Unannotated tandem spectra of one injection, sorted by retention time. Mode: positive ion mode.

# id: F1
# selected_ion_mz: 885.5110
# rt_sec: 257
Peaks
885.512, 100
883.497, 14
883.304, 10
761.429, 14
760.431, 19
635.350, 15
625.281, 10
561.307, 13
556.043, 13
510.237, 10
468.262, 9
454.221, 9
381.185, 9
364.118, 10
343.172, 15
264.195, 10
257.011, 9
134.026, 13

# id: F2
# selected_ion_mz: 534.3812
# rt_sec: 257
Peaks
531.298, 59
516.372, 52
514.573, 51
474.358, 100
467.986, 62
449.542, 61
413.050, 59
409.245, 56
297.830, 70
292.013, 51
289.142, 54
259.169, 57
204.032, 52
159.117, 75
133.091, 57
124.081, 57
117.055, 49
89.060, 62

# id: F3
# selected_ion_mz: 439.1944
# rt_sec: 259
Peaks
439.191, 100
437.294, 14
437.181, 20
401.229, 14
401.192, 12
397.119, 18
385.211, 12
379.178, 18
346.890, 17
298.706, 14
273.173, 14
256.154, 11
168.085, 10
166.139, 14
140.069, 14
137.095, 11
135.086, 12
132.089, 11

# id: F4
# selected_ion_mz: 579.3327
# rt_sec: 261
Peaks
579.334, 100
577.344, 3
570.304, 3
569.951, 3
560.294, 3
515.249, 4
512.356, 3
511.183, 3
479.147, 3
403.220, 4
371.121, 3
295.161, 3
278.147, 4
210.114, 4
199.107, 3
177.111, 10
143.106, 4
133.085, 5

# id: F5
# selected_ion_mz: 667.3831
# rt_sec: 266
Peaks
665.432, 78
665.368, 56
639.390, 69
622.025, 72
371.244, 57
369.096, 78
337.138, 57
329.866, 61
283.976, 74
247.108, 72
232.161, 61
231.176, 59
193.058, 76
166.080, 56
142.990, 69
133.087, 100
119.082, 61
102.071, 63

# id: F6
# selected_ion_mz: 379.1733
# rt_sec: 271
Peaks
379.174, 100
377.231, 21
377.181, 5
377.150, 6
319.148, 7
300.188, 9
240.030, 5
219.088, 5
213.088, 6
180.029, 7
178.132, 7
177.126, 5
167.100, 6
149.078, 5
140.077, 5
122.025, 6
107.083, 10
99.066, 5

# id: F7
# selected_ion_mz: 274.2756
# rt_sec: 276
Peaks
274.274, 100
272.143, 7
256.287, 5
256.202, 8
198.189, 4
181.100, 6
174.987, 7
147.114, 4
94.062, 5
88.081, 15

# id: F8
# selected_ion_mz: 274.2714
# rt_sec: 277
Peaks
274.273, 100
272.079, 8
257.155, 11
255.254, 8
245.031, 12
233.119, 6
228.100, 8
219.111, 7
199.188, 10
199.099, 7
186.889, 9
175.042, 7
169.084, 6
159.117, 5
145.107, 12
123.116, 16
85.027, 7
83.085, 7

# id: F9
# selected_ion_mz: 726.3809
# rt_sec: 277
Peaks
726.390, 100
724.872, 10
723.392, 10
708.379, 13
665.264, 9
601.305, 28
573.819, 9
565.285, 9
541.283, 9
416.204, 16
344.176, 15
343.163, 24
334.173, 9
309.123, 15
246.180, 8
193.122, 9
173.080, 9
157.124, 8

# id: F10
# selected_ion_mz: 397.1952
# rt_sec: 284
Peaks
395.320, 40
395.220, 28
395.165, 33
347.792, 29
335.026, 22
308.114, 22
305.922, 22
288.331, 32
257.216, 100
246.123, 24
236.234, 24
217.151, 24
209.179, 28
177.123, 22
145.103, 32
119.085, 22
85.100, 22
79.903, 24

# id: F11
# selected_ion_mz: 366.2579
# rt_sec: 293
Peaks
303.811, 3
172.141, 14
172.051, 2
171.138, 100
143.067, 2
91.053, 2
89.060, 2
87.044, 2
81.075, 2

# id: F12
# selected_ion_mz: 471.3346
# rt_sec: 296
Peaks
471.336, 4
469.207, 2
454.304, 3
453.303, 14
172.142, 9
171.138, 100
89.059, 3

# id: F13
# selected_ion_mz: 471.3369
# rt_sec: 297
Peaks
471.340, 5
469.222, 3
454.307, 7
453.305, 18
177.110, 2
173.147, 2
172.141, 15
171.139, 100
133.085, 3
89.060, 5

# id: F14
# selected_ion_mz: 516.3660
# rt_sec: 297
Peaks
516.362, 3
514.359, 22
498.335, 5
497.333, 19
177.112, 2
172.142, 11
171.138, 100
133.086, 4
89.059, 3

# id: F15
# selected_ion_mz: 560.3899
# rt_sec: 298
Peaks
560.396, 2
558.385, 40
542.361, 5
541.358, 19
177.111, 3
172.142, 11
171.138, 100
133.087, 4
89.059, 5

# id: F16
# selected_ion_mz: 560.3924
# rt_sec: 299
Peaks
560.393, 3
558.386, 38
542.360, 5
541.358, 16
172.142, 7
171.138, 100
133.086, 5
89.060, 4

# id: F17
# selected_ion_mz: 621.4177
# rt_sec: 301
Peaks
621.418, 100
558.017, 24
540.005, 57
477.991, 30
475.994, 17
455.988, 20
413.977, 17
393.972, 28
331.953, 24
290.926, 12
289.943, 19
287.945, 14
274.933, 15
269.938, 20
267.939, 12
247.933, 18
245.938, 22
243.941, 15

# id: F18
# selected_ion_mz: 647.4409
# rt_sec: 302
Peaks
647.441, 21
630.413, 6
629.412, 14
177.113, 5
172.143, 15
171.138, 100
133.087, 8
89.060, 9

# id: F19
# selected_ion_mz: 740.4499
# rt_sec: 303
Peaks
740.448, 100
736.501, 1
719.398, 1
595.338, 3
261.128, 1
172.142, 1

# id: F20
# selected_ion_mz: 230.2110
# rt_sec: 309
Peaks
230.213, 100
225.883, 7
213.202, 4
202.219, 40
202.186, 5
166.989, 5
161.100, 3
155.974, 5
125.098, 4
111.076, 5
110.111, 7
96.088, 5
85.102, 9

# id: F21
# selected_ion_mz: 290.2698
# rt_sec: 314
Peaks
273.251, 18
271.201, 28
271.157, 20
247.201, 24
242.248, 100
211.070, 19
122.083, 33
106.089, 41
104.071, 24
75.065, 26

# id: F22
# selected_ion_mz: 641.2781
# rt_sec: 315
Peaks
641.272, 100
639.306, 29
638.844, 12
581.252, 23
579.263, 14
566.560, 12
558.140, 12
522.264, 16
521.238, 16
339.210, 12
283.170, 12
274.277, 11
199.150, 16
195.091, 13
169.099, 13
155.096, 11
113.068, 12
111.046, 11

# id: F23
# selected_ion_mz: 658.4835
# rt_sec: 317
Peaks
655.419, 9
655.287, 9
535.298, 12
475.274, 8
393.975, 8
351.091, 7
350.258, 7
349.261, 16
292.223, 8
291.215, 19
251.196, 10
233.176, 12
214.146, 8
176.135, 8
175.134, 55
145.099, 8
117.091, 100
98.986, 7

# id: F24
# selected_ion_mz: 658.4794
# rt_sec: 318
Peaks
626.288, 13
425.314, 21
349.260, 27
335.173, 14
291.213, 41
233.174, 72
215.171, 15
176.139, 19
175.132, 80
175.072, 16
157.124, 14
149.136, 15
133.085, 24
121.071, 13
118.094, 44
117.092, 100
115.077, 14
99.080, 16

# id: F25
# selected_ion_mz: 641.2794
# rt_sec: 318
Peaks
641.276, 100
639.297, 49
638.240, 7
626.306, 8
582.271, 13
581.259, 15
579.292, 11
521.231, 16
463.258, 9
434.233, 8
399.215, 8
317.213, 7
259.166, 10
257.184, 8
199.150, 8
195.078, 8
145.100, 11
142.072, 8

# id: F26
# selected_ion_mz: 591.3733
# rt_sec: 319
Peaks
591.369, 100
589.362, 12
588.530, 9
588.362, 6
571.421, 7
570.891, 8
545.371, 16
256.095, 6
188.159, 7
169.108, 6
167.016, 6
159.098, 5
155.013, 5
143.112, 6
118.083, 8
104.077, 7
89.061, 6
84.051, 6

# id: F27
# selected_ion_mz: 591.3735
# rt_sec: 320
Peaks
591.370, 100
589.367, 13
589.319, 7
562.281, 5
545.372, 5
500.742, 6
470.112, 6
453.249, 7
404.244, 7
381.137, 5
291.186, 5
273.185, 8
201.130, 5
193.122, 5
138.055, 5
133.084, 5
133.056, 5
123.084, 6

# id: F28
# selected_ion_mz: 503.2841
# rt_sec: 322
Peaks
503.284, 100
501.290, 19
500.236, 9
477.763, 10
458.181, 9
457.275, 12
423.232, 11
418.254, 9
343.203, 14
275.195, 12
263.202, 14
227.150, 9
218.086, 9
209.116, 10
193.165, 10
191.110, 11
161.134, 9
145.081, 10

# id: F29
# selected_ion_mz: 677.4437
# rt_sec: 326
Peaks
677.443, 100
675.439, 13
675.268, 9
674.354, 10
659.285, 9
479.244, 10
443.140, 11
350.185, 11
349.192, 17
337.270, 11
227.204, 9
202.104, 11
200.087, 9
177.107, 13
166.088, 11
165.094, 9
161.121, 12
118.086, 9

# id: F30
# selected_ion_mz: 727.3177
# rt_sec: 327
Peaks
727.320, 100
725.333, 48
691.430, 11
668.290, 13
667.305, 30
665.307, 15
649.297, 11
441.284, 15
437.239, 15
415.330, 14
314.186, 11
285.183, 22
233.163, 12
225.161, 33
211.152, 10
177.109, 17
169.099, 11
129.070, 11

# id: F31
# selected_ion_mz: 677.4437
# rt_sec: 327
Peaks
677.448, 100
675.502, 7
505.287, 7
481.683, 10
357.140, 7
349.259, 7
349.180, 15
257.150, 7
228.067, 8
214.146, 7
199.169, 7
153.094, 7
133.099, 6
129.069, 7
127.037, 9
124.082, 7
113.049, 6
89.058, 16

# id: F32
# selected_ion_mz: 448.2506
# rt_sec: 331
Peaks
448.247, 100
444.151, 17
437.168, 11
426.142, 9
421.176, 11
419.177, 18
403.169, 10
401.166, 16
374.265, 10
365.142, 16
348.315, 9
311.033, 11
200.023, 9
191.014, 9
181.124, 9
144.089, 13
89.058, 9
87.057, 11

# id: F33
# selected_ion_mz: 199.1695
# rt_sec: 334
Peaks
199.171, 100
176.971, 6
175.133, 8
159.081, 8
130.125, 10
111.117, 5
100.076, 7
99.043, 5
88.074, 15

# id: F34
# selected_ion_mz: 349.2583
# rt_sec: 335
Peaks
347.152, 3
290.179, 2
279.236, 2
277.152, 3
271.193, 10
211.216, 2
211.170, 5
200.173, 10
199.169, 100
167.037, 2
152.153, 5
151.146, 19
137.136, 2
109.104, 2
95.087, 2
81.069, 6

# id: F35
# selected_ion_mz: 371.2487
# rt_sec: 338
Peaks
354.251, 6
353.249, 16
336.236, 3
335.239, 14
249.183, 5
237.185, 4
219.171, 4
201.128, 5
173.095, 7
171.084, 4
161.098, 5
159.080, 6
147.080, 16
135.117, 4
122.067, 11
121.065, 100
109.102, 5
95.086, 4

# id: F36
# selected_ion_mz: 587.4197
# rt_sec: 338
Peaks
587.419, 12
570.390, 5
569.387, 12
200.173, 13
199.169, 100
177.111, 2
133.085, 6
89.059, 6

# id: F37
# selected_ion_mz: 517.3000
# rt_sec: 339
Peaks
517.296, 100
502.325, 3
478.205, 2
468.306, 11
466.823, 2
461.251, 5
459.294, 5
454.173, 3
446.434, 2
418.466, 2
386.246, 2
364.165, 2
337.271, 5
200.170, 2
199.167, 4
184.073, 46
124.999, 6
104.108, 14

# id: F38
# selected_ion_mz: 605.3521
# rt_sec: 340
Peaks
605.353, 100
603.458, 3
589.439, 3
548.354, 4
547.352, 3
527.253, 2
526.436, 3
350.279, 3
305.715, 3
258.991, 2
243.854, 3
227.199, 3
207.064, 4
200.174, 3
173.054, 5
159.116, 3
88.048, 3
80.058, 3

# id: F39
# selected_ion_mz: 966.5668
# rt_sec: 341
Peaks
949.592, 5
930.485, 4
872.586, 6
871.594, 16
870.589, 56
869.582, 100
865.633, 8
864.630, 6
791.408, 5
781.968, 4
740.475, 4
667.412, 4
591.441, 4
479.220, 4
387.199, 5
385.185, 4
185.132, 4
173.112, 4

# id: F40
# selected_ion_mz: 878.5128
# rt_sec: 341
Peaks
838.965, 3
803.586, 3
784.542, 4
783.546, 10
783.497, 4
782.534, 47
781.529, 100
780.273, 3
777.563, 5
763.528, 4
547.390, 4
506.957, 4
341.022, 4
257.248, 4
177.111, 8
166.090, 3
89.059, 3
85.105, 3

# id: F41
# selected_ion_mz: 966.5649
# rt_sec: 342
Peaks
950.535, 5
946.578, 3
885.563, 4
878.564, 4
871.580, 6
870.591, 21
869.583, 100
866.629, 10
865.622, 5
864.628, 7
654.526, 4
639.325, 3
631.426, 4
581.380, 4
473.143, 4
247.169, 3
133.080, 4
121.100, 4

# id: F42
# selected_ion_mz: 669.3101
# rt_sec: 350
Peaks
669.315, 100
667.334, 99
666.435, 18
665.451, 23
623.402, 24
622.395, 24
620.413, 19
619.925, 20
610.295, 27
609.283, 26
608.313, 14
607.308, 30
495.804, 15
490.246, 16
487.269, 23
367.218, 14
227.183, 22
95.088, 15

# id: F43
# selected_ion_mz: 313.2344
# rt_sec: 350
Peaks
313.237, 100
293.210, 6
266.249, 9
249.222, 5
245.203, 6
243.213, 6
242.250, 7
217.177, 7
205.001, 7
189.130, 6
178.131, 6
168.074, 11
157.102, 10
135.117, 10
131.963, 6
123.115, 6
121.098, 11
81.070, 5

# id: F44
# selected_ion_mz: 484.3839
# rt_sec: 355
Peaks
484.387, 68
482.797, 9
468.358, 19
467.360, 100
446.291, 25
373.223, 9
340.294, 37
339.291, 12
327.201, 76
273.246, 10
229.214, 10
221.136, 13
177.116, 39
134.089, 15
133.083, 34
89.061, 47
89.047, 11
85.103, 16

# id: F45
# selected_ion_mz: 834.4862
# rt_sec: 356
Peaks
831.534, 3
759.553, 2
740.498, 3
739.552, 4
739.512, 11
738.506, 44
737.503, 100
737.429, 3
719.497, 6
525.301, 3
481.318, 2
400.265, 3
397.271, 2
209.046, 2
201.126, 3
199.150, 3
177.116, 3
169.102, 2

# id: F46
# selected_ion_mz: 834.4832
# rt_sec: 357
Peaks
831.002, 2
739.509, 14
738.509, 41
737.505, 100
737.395, 2
720.503, 3
719.489, 3
397.278, 2
277.103, 2
133.086, 4

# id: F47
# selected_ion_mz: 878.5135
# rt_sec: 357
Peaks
783.537, 12
782.534, 39
781.526, 100
781.408, 2
764.529, 3
763.529, 3

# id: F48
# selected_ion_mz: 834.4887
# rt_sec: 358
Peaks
759.552, 5
739.518, 13
738.506, 42
737.503, 100
737.371, 3
733.552, 3
732.545, 2
720.501, 3
719.499, 6
525.110, 2
309.190, 2
279.213, 3
133.087, 2
119.086, 2
89.061, 3

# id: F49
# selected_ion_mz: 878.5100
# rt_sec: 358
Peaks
875.478, 2
803.569, 3
784.548, 3
783.538, 13
782.529, 36
781.528, 100
778.583, 2
777.579, 2
763.519, 4

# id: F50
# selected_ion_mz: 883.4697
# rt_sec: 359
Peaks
883.469, 100
881.425, 7
880.518, 3
879.529, 2
804.585, 7
803.580, 13
783.534, 26
782.537, 39
782.435, 3
781.526, 12
764.530, 3
763.517, 8
745.058, 2
419.215, 2
221.134, 2
188.110, 2
133.086, 6
89.061, 3

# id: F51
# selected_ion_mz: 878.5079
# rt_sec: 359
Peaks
861.491, 3
783.532, 12
782.532, 45
781.529, 100
779.580, 2
777.572, 3
133.083, 2

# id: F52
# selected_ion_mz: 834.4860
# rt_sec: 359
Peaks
831.550, 2
817.451, 2
759.535, 4
740.528, 3
739.508, 10
738.506, 39
737.503, 100
734.562, 3
719.497, 5
279.211, 3
145.103, 3
133.088, 3

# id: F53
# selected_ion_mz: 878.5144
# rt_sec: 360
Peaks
877.013, 2
803.574, 3
797.500, 3
783.531, 9
782.530, 39
782.460, 3
781.657, 2
781.529, 100
781.446, 2
778.578, 4
763.522, 3
468.270, 3
407.177, 2
379.095, 2
261.163, 2
157.105, 3
133.085, 3

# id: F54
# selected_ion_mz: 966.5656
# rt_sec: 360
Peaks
951.499, 3
949.536, 5
891.631, 3
872.597, 3
871.595, 13
870.585, 54
869.583, 100
867.889, 3
865.636, 5
852.574, 5
851.562, 6
814.876, 3
714.896, 3
579.230, 3
563.333, 2
284.083, 2
222.133, 3
89.060, 7

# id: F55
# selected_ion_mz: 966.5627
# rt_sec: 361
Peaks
949.565, 4
872.580, 4
871.587, 13
870.589, 30
869.581, 100
868.647, 2
865.628, 4
851.595, 2
743.795, 3
718.450, 2
507.172, 2
244.763, 3
185.132, 2
87.046, 2

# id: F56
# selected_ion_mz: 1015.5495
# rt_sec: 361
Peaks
1015.549, 100
1013.486, 5
1011.586, 6
1011.486, 7
937.677, 5
936.651, 10
935.631, 6
916.630, 7
915.598, 12
914.611, 48
914.500, 5
913.591, 11
895.598, 6
512.312, 5
143.148, 5
131.091, 5
115.055, 5
89.060, 10

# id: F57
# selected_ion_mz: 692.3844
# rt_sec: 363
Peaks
689.436, 44
689.400, 53
644.405, 53
642.927, 45
641.927, 59
637.326, 95
615.346, 75
613.355, 46
575.316, 39
571.425, 48
457.269, 45
313.251, 58
255.216, 63
247.203, 40
166.089, 45
159.124, 39
147.118, 85
133.085, 100

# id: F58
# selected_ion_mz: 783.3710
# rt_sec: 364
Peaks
783.373, 100
781.503, 18
781.404, 79
780.416, 44
779.421, 27
723.358, 22
721.379, 20
663.298, 13
661.357, 11
603.317, 22
543.325, 13
541.306, 14
483.263, 13
401.264, 11
229.161, 12
174.141, 14
133.088, 26
131.087, 15

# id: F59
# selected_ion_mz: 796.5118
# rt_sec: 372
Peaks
796.512, 100
794.982, 4
794.480, 8
793.980, 17
793.477, 26
792.557, 2
595.331, 3
265.163, 2
228.202, 1
227.201, 3
221.142, 1
177.110, 3
133.087, 3
89.059, 3
87.043, 1

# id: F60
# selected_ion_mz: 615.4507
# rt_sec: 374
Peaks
615.451, 12
598.424, 4
597.421, 11
419.225, 2
228.204, 16
227.201, 100
177.113, 3
133.086, 8
89.060, 7

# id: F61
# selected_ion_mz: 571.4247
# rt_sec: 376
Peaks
571.424, 9
554.399, 4
553.396, 14
228.204, 14
227.201, 100
177.112, 3
133.086, 5
89.060, 4

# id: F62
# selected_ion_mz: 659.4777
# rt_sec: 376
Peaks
659.476, 13
642.456, 3
641.447, 9
228.204, 15
227.201, 100
177.112, 3
133.086, 8
89.060, 6

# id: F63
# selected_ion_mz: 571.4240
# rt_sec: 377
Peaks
571.424, 9
554.398, 5
553.394, 14
228.204, 16
227.201, 100
133.086, 5
89.059, 4

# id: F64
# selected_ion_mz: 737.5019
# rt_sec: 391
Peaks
737.507, 100
735.393, 38
734.955, 2
734.522, 3
734.455, 4
689.438, 2
678.357, 3
677.345, 5
615.448, 3
499.290, 2
418.811, 2
325.271, 2
261.220, 2
242.282, 2
191.107, 2
177.112, 3
133.086, 4
89.062, 3

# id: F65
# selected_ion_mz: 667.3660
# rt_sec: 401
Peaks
667.369, 100
665.471, 8
665.389, 22
664.468, 14
664.426, 7
664.383, 9
607.347, 41
605.383, 10
547.335, 10
488.314, 8
487.307, 10
485.329, 8
427.277, 8
367.268, 7
343.229, 6
325.271, 13
255.236, 6
227.200, 14

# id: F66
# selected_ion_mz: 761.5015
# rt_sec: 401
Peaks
761.501, 100
759.976, 5
759.485, 6
759.432, 8
722.004, 4
705.385, 4
685.440, 3
645.360, 4
357.273, 5
308.263, 3
307.259, 4
249.187, 3
242.287, 4
237.075, 4
171.118, 4
143.004, 3
133.083, 4
87.043, 4

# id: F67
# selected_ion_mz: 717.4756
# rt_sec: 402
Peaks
717.477, 100
714.978, 6
714.464, 5
707.448, 4
655.360, 5
603.351, 4
426.344, 4
363.128, 5
355.256, 4
323.275, 5
317.207, 4
309.302, 5
283.251, 6
242.290, 5
227.201, 6
210.122, 7
206.164, 4
159.119, 4

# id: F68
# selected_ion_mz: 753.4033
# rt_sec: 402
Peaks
753.404, 100
751.514, 24
751.423, 30
750.469, 22
750.407, 6
749.473, 18
694.377, 5
693.391, 12
691.393, 4
633.359, 10
573.335, 4
514.335, 5
513.317, 6
371.297, 4
325.277, 5
177.111, 4
175.099, 4
87.045, 4

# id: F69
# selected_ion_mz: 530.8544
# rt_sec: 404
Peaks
530.853, 11
529.326, 21
529.300, 21
529.264, 9
528.313, 8
519.858, 8
387.322, 8
294.277, 7
256.232, 8
255.230, 100
223.160, 10
192.032, 7
189.126, 11
133.087, 12
130.036, 7
114.037, 7
89.060, 12
81.029, 7

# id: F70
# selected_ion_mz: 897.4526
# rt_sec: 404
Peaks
897.444, 100
895.587, 8
895.463, 31
893.445, 7
839.433, 6
838.425, 13
837.428, 24
836.442, 11
778.414, 8
777.399, 11
717.378, 10
656.391, 6
597.347, 6
596.372, 6
537.323, 12
535.340, 9
209.136, 10
129.072, 6

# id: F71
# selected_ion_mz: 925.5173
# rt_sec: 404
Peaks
923.510, 100
923.416, 16
923.008, 15
922.483, 19
922.016, 51
921.488, 26
866.475, 13
865.457, 32
863.483, 25
861.464, 16
756.895, 15
746.477, 12
743.432, 16
685.400, 21
566.342, 13
563.142, 13
445.312, 15
211.147, 13

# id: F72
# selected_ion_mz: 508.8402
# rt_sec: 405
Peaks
508.835, 8
507.286, 35
506.306, 5
500.321, 8
447.271, 13
442.683, 5
369.355, 6
257.242, 5
256.236, 17
255.232, 100
228.202, 6
227.203, 26
221.142, 5
199.124, 5
177.114, 7
142.027, 5
89.059, 9
83.084, 6

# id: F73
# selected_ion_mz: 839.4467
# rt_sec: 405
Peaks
839.442, 100
837.556, 6
837.465, 44
837.399, 8
836.438, 7
780.426, 6
779.423, 16
777.447, 15
719.402, 18
717.417, 12
597.376, 8
597.337, 9
539.330, 15
479.311, 6
241.202, 6
227.200, 9
133.090, 7
121.100, 5

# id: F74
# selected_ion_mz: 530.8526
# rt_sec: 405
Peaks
529.330, 43
529.300, 28
528.424, 11
475.306, 19
427.316, 9
333.200, 9
256.240, 17
255.233, 100
233.243, 10
233.110, 9
231.216, 10
210.107, 10
177.114, 9
133.080, 13
119.084, 11
117.087, 9
89.062, 16
81.073, 8

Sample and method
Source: Homo sapiens
Acquired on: maXis
Preparation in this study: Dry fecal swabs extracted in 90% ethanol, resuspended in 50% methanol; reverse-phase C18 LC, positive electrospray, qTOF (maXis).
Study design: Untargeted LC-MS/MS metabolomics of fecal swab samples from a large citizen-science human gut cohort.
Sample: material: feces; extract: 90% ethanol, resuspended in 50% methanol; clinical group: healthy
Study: AmericanGut3K dataset
